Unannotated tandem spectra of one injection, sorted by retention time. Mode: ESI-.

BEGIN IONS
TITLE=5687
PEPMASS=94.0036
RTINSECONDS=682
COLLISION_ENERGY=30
52.0714 4
56.9467 5
65.9972 11
66.0085 26
67.0007 10
79.9561 12
94.0038 100
END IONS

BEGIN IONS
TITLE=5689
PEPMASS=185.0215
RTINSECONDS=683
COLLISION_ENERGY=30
55.0073 1
66.0086 3
68.9946 1
90.0087 100
91.0059 1
118.0152 3
157.0273 2
158.0109 2
158.0471 2
185.0220 18
END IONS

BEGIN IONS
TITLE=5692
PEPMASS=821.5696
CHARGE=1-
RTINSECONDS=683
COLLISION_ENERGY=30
61.9872 100
141.9827 2
281.2502 3
462.8011 2
554.7419 2
661.1356 2
788.0807 2
END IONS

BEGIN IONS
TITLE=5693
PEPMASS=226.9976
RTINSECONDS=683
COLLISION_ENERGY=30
61.9871 6
65.0541 5
95.8961 5
146.9053 6
150.1469 5
162.1667 6
174.8181 5
184.0379 6
226.9976 100
END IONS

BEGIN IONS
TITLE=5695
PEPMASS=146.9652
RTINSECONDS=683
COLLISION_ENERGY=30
57.9745 2
61.9872 100
END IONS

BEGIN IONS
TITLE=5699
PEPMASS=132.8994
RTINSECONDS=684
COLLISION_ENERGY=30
61.9873 4
63.9913 3
65.9973 7
68.9946 36
77.0133 4
90.0086 14
106.0034 4
112.9846 11
115.9199 44
132.8994 100
END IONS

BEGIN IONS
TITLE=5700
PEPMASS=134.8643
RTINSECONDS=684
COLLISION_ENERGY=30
99.9249 94
134.8654 100
END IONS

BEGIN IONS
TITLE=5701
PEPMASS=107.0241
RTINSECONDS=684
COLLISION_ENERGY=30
65.0133 100
65.9760 2
66.0085 2
80.0135 3
88.9455 3
107.0242 40
END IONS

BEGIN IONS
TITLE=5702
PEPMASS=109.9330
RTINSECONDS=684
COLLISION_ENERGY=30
65.9973 70
66.0086 18
69.9291 14
80.9642 22
99.9248 100
END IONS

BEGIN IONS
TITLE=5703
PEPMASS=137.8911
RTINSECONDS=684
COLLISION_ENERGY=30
65.9972 8
66.0088 2
77.9643 9
80.9642 4
95.9752 3
96.9591 100
108.0210 4
109.9987 2
133.0277 2
137.8912 44
END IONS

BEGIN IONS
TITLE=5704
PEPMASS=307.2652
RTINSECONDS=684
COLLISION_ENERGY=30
57.9921 6
282.8192 8
307.2650 100
END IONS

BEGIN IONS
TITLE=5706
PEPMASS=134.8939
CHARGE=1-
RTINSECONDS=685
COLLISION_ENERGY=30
65.0132 1
80.9639 1
99.9248 4
103.9106 1
134.8939 100
END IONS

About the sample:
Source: Homo sapiens
Mass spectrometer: Thermo Q Exactive Orbitrap
Sample: treatment: normoxia (control); time: 24 h; material: cultured cells; method: negative mode, reversed phase; strain: 5637 bladder cancer cell line; chromatography: Reversed phase; Acquity UPLC HSS T3 (150 x 2.1mm,1.8um)
Title: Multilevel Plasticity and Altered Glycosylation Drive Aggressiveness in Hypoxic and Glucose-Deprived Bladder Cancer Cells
